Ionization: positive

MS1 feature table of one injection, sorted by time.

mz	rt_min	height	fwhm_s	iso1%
181.928	14.71	7.2e0	13	-
422.380	14.73	8.1e0	8	-
458.415	14.74	1.8e1	12	-
444.399	14.74	8.2e0	5	-
371.315	14.74	8.1e0	9	-
421.335	14.74	8.1e0	10	-
498.394	14.74	5.2e0	7	-
114.960	14.76	1.1e1	7	-
228.200	14.76	7.1e0	11	-
252.857	14.78	6.1e0	9	-
281.865	14.78	5.1e0	7	-
106.906	14.79	1.3e1	8	-
703.538	14.79	1.2e1	7	-
298.080	14.79	6.1e0	12	-
453.387	14.79	5.1e0	6	-
153.125	14.81	1.5e1	8	-
179.073	14.81	1.1e1	16	-
245.878	14.83	3.2e1	13	-
141.986	14.83	1.8e1	7	-
297.082	14.84	1.6e1	26	-
137.969	14.84	1.2e1	11	-
247.878	14.84	7.4e0	10	-
271.285	14.86	3.9e1	6	-
147.935	14.86	3.6e1	39	-
614.480	14.86	3.3e1	24	-
570.459	14.86	3.1e1	28	-
145.951	14.86	3.0e1	6	-
241.884	14.86	2.8e1	14	-
135.929	14.86	9.0e0	11	-
133.930	14.88	1.0e1	23	-
158.961	14.88	9.9e0	11	-
281.053	14.90	1.2e1	5	-
112.964	14.91	7.1e0	13	-
615.475	14.93	1.5e1	6	-
658.506	14.95	3.5e1	16	-
172.985	14.95	1.6e1	20	-
286.902	14.95	9.1e0	12	-
105.954	14.95	5.1e0	9	-
186.981	14.96	2.2e1	8	-
481.733	14.96	4.1e0	8	-
498.412	14.98	7.1e0	8	-
659.513	15.00	1.3e1	7	-
133.934	15.00	1.2e1	6	-
466.402	15.00	1.1e1	9	-
452.382	15.01	1.5e1	7	-
106.904	15.01	1.4e1	6	-
223.060	15.01	7.1e0	7	-
686.537	15.01	6.1e0	12	-
139.989	15.03	3.3e1	6	-
119.956	15.03	1.2e1	4	-
428.369	15.03	1.1e1	5	-
102.009	15.03	1.0e1	23	-
114.962	15.03	1.0e1	11	-
391.288	15.05	2.5e1	13	-
454.374	15.05	1.3e1	7	-
328.273	15.05	6.1e0	7	-
526.422	15.07	3.0e1	6	-
137.963	15.07	1.7e1	7	-
928.243	15.07	1.3e1	9	-
297.078	15.07	1.2e1	9	-
101.963	15.08	3.2e1	11	-
520.436	15.08	9.1e0	8	-
639.170	15.08	7.1e0	9	-
282.211	15.08	6.4e0	8	-
658.515	15.10	2.9e1	17	-
111.521	15.10	2.7e1	5	-
149.021	15.10	2.3e1	5	-
336.321	15.10	1.6e1	13	-
236.171	15.10	1.5e1	8	-
109.512	15.10	9.1e0	10	-
149.934	15.12	3.4e1	17	-
113.014	15.12	2.2e1	13	-
112.515	15.12	2.0e1	7	-
108.516	15.12	1.6e1	45	-
571.466	15.12	1.0e1	6	-
540.465	15.12	1.0e1	9	-
100.930	15.12	9.4e0	6	-
597.449	15.12	6.1e0	13	-
101.966	15.13	4.3e1	36	-
100.957	15.13	2.6e1	18	-
496.405	15.13	1.4e1	13	-
261.870	15.13	7.1e0	7	-
141.958	15.15	4.3e1	47	-
140.973	15.15	3.2e1	12	-
102.092	15.15	2.8e1	17	-
928.255	15.15	1.8e1	11	-
112.970	15.15	1.3e1	10	-
247.875	15.15	1.2e1	11	-
146.961	15.15	1.2e1	6	-
335.276	15.15	9.1e0	12	-
402.807	15.15	9.1e0	9	-
177.053	15.15	5.1e0	13	-
338.335	15.17	2.6e1	8	-
153.126	15.17	1.6e1	12	-
270.280	15.17	1.6e1	12	-
313.907	15.17	1.5e1	14	-
482.832	15.17	1.2e1	23	-
250.857	15.17	9.1e0	10	-
118.962	15.17	9.1e0	6	-
159.965	15.17	6.1e0	10	-
